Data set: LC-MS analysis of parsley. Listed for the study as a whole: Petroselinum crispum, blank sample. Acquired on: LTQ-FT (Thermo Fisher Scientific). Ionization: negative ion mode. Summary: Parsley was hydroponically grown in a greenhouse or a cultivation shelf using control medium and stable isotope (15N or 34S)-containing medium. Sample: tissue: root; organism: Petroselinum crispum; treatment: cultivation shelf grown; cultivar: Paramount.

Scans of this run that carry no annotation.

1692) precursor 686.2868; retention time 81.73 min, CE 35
# major
599.2585	517.7250	614.7481	357.0901	562.0788	562.9578	519.2139	559.4567	516.9777	671.9677

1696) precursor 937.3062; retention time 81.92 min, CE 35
# major
799.2421	661.1726	562.9587	517.7225	519.2184	614.1527
# minor
748.6556	614.7496	563.8443	673.2399

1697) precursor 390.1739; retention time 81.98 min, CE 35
# major
300.1969
# minor
328.1743

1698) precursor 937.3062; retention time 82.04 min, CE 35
# major
799.2411
# minor
661.1713

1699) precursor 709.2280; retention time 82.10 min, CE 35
# major
515.1733	517.7216	612.6560	516.9769	562.9577	614.7450	563.8363	325.1433	518.4714	562.0783

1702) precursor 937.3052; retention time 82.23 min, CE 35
# major
801.2477	800.2457	517.7215	614.7488	562.0799	562.9554	748.6522
# minor
610.5732	846.0794	843.1094

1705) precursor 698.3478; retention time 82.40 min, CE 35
# major
517.7238	519.2173	614.7480	612.6548	562.0768	614.1597	563.8360	482.1050	483.7331	272.0900

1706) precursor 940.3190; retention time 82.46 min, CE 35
# major
562.9594	562.0804	561.2003	563.8379	610.5771	748.6580	562.5145	847.0677	846.0729	520.7202

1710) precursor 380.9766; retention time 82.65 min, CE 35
# major
168.9893	175.8665	133.1448	285.6940	213.8122	149.1012	268.1960	213.8278	127.1293	98.0577

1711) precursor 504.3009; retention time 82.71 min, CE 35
# major
279.2330
# minor
280.2364	242.0800

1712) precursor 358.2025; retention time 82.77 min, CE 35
# major
339.2364	340.2386	314.2129
# minor
341.2162	323.2047	340.0694	146.1381	339.2013	314.1758	226.8495

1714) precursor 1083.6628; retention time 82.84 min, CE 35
# major
519.2136	748.6453	562.9575	673.2268	563.8424	560.3304	612.6515	967.4384	847.0784	516.9782

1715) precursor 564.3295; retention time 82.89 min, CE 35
# major
516.9816	506.3159	562.0792	519.2144	561.2070	560.3262	519.5930	502.5141	206.8629	516.2355

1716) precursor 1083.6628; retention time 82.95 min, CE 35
# major
562.0790	614.7443	748.6564	959.7033	516.9817	690.9324	847.0632	967.4351	561.2012	845.0940

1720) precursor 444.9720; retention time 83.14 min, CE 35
# major
380.9768

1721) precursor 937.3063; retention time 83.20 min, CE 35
# major
799.2417
# minor
562.9588	614.7457	562.0800	747.0891	748.6620	614.1788	673.2252	520.7287	516.9779

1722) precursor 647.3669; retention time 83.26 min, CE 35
# major
504.3102	614.7488	562.0790	560.3275	517.7266	482.1025	483.7253	481.5677	425.2010
# minor
272.1745

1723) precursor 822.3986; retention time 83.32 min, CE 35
# major
614.7454	690.9421	516.9782	748.6577	747.0989	675.7535	677.0284	560.3221	520.7143	563.8376

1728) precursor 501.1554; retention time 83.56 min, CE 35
# major
381.0980

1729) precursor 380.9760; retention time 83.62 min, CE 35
# major
337.1097	217.0497	261.0391	318.7446	279.0856	162.1190	136.0763	183.0076	246.2475	143.0325

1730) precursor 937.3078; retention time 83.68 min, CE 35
# major
519.2162	673.2336	562.0793	561.1996	747.1000	847.0765	690.9307	677.0276	614.1714	482.0989

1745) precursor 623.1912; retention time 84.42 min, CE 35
# major
503.1355	459.1458
# minor
339.0888	562.0804	612.6534	561.2031	563.8384	516.9771	518.4783	517.8470

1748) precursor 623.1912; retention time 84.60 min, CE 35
# major
503.1364	562.0811	614.7489	614.1685	519.2155	504.1395	562.9568	561.2066	613.6973	518.8463

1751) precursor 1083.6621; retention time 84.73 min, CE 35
# major
967.4333	750.2147	677.0285	614.7437	612.6536	562.9612	519.2144	516.9789	690.9543	563.8425

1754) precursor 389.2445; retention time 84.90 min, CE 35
# major
371.2448	372.2410	156.0366	163.2077	156.0267	198.8318	372.1044	169.0412	204.8323	274.0038

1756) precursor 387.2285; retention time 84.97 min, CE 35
# major
341.1092	341.2238	371.2462	325.1469	165.2093	263.2135	236.7484	102.9102	249.7558	232.9488

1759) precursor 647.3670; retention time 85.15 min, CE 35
# major
504.3117	517.7236	612.6553	519.2165	562.9571	614.7524	561.2032	560.3269	516.9798	582.8930

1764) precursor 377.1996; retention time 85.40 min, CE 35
# major
341.1085	97.0140	215.0618	199.0765	292.1657	101.9797	271.3354	265.3043	203.1681	205.8495

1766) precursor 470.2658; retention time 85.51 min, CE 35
# major
450.5104	126.0132	448.5216	395.6949	395.7314	174.0325	148.0320	226.1861	416.9714	174.0038

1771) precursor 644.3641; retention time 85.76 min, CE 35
# major
614.7499	519.2165	561.2004	518.8416	562.0774	610.5735	563.8373	560.3275	518.4692	492.9261

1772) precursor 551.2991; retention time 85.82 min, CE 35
# major
519.2164	517.7227	516.9787	518.8408	520.3473	482.1060	479.8557	519.9677	480.4908	483.7306

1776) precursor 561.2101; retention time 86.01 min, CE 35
# major
517.7250	519.2175	518.4643	518.8403	561.2054	483.0833	515.3263	325.1544	482.1090	480.1810

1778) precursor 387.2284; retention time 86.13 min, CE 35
# major
341.1089	371.2444
# minor
104.0671	224.0777	154.0624	243.2143	154.0700	126.0675	155.9368	126.0715

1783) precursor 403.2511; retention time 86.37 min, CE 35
# major
371.1978	339.2368	357.2476	385.2242	288.1594	325.1443	290.9220	200.8031	200.9472	371.1680

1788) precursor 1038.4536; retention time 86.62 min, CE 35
# major
964.8334	517.7234	614.1910	562.0801	748.6592	677.0236	561.1955	610.5793	690.9672	789.6664

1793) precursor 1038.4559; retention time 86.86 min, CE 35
# major
519.2150	750.2122	780.2885	748.6592	673.2285	796.3016	677.0327	674.4910	520.7227	789.6594

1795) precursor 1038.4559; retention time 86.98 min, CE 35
# major
843.1098	964.8412	962.2567	677.0311	614.7435	748.6522	789.6338	967.4337	690.9280	847.0815

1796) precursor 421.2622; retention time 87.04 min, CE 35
# major
141.9277	194.1841	139.8993	398.1281	191.8225	239.0587	398.0046	336.7663	387.7747	239.0370

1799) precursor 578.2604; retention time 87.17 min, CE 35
# major
562.9601	561.2018	562.0766	563.8400	560.3283	518.8459	559.4526	482.4327	482.0964	188.0579

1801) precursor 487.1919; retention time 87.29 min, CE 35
# major
175.0249	400.1866	418.1956	417.1916	356.1975	399.1808	339.1609	355.1928	482.1083	425.2090

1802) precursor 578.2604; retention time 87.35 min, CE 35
# major
562.9594	517.7208	516.9802	519.2145	562.0783	561.2042	563.8389	325.1555	518.8458	519.3587

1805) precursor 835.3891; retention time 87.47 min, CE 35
# major
517.7239	519.2158	614.7454	562.9573	614.1735	520.7203	690.9396	562.0793	673.2283	483.0705

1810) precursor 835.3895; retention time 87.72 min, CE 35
# major
562.9551	516.9796	748.6526	561.2028	610.5747	671.9678	562.5064	614.1741	502.5135	483.0749

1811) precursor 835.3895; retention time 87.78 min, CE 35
# major
562.9600	747.1012	690.9451	560.3262	561.1991	610.5702	614.7484	516.9779	563.8412	518.4690

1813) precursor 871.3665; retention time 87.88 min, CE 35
# major
562.9556	843.1108	747.1019	562.0760	677.0310	516.9786	481.1389	560.3261	610.5732	483.7240

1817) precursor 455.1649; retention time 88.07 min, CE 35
# major
175.0249	408.2690	355.1915	400.1844	356.1965	399.1805	369.7765
# minor
408.7880	163.8812	213.0403

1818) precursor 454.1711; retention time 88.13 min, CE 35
# major
407.2660	175.0249	355.1911	399.1811	325.1493	425.2031
# minor
450.5089	314.8012	191.2016	407.3941

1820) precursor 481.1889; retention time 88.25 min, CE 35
# major
177.1835	235.1642	198.2251	214.9860	198.2514	236.2747	321.8544	284.2486	346.8479	389.4279

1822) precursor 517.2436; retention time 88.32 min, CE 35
# major
481.9934	418.9714	418.8363	426.7597	481.0229	397.4292	480.6638	480.4974	480.7810	493.2919

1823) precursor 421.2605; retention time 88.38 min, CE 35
# major
377.2449	357.2484	375.2599	339.2369	129.8520	142.9450	308.7478	335.4100	409.3127	153.1971

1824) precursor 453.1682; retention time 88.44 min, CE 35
# major
407.2660	175.0250
# minor
355.1906

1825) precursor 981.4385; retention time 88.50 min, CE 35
# major
843.1077	517.7231	562.9608	612.6514	959.6942	614.1733	967.4470	673.2311	560.3298	690.9435

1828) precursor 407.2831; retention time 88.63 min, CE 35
# major
389.2555
# minor
343.2678

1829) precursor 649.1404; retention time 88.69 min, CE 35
# major
614.7449	519.2156	562.0734	612.6501	563.8424	516.9813	560.3233	482.1063	325.1602	451.6580

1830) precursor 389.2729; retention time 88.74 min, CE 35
# major
371.2446	343.2668	372.2481	150.1388	232.0622	359.9850	288.8312	211.1951	232.7509
# minor
218.2720

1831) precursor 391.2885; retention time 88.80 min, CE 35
# major
345.2833	327.2686	372.7459	292.0262
# minor
116.9894	116.9958	339.4178	116.9998	136.9556	113.9063

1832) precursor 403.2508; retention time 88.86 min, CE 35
# major
263.2201	283.1945	181.1346	171.1446	382.4577	108.0649	325.1543	325.1755	207.9114	124.0063

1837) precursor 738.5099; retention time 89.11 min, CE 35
# major
279.2340	519.2157	562.0789	563.8442	481.1373	520.7219	562.9572	561.2010	612.6490	561.6398

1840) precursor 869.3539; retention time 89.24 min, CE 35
# major
843.1093	516.9799	747.0947	614.7465	562.9583	561.2025	610.5739	481.1372	502.5014	563.8375

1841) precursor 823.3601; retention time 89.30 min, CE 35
# major
269.0457	614.7454	562.9586	563.8328	677.0291	518.8471	563.1431	450.5109	562.0724	519.5956
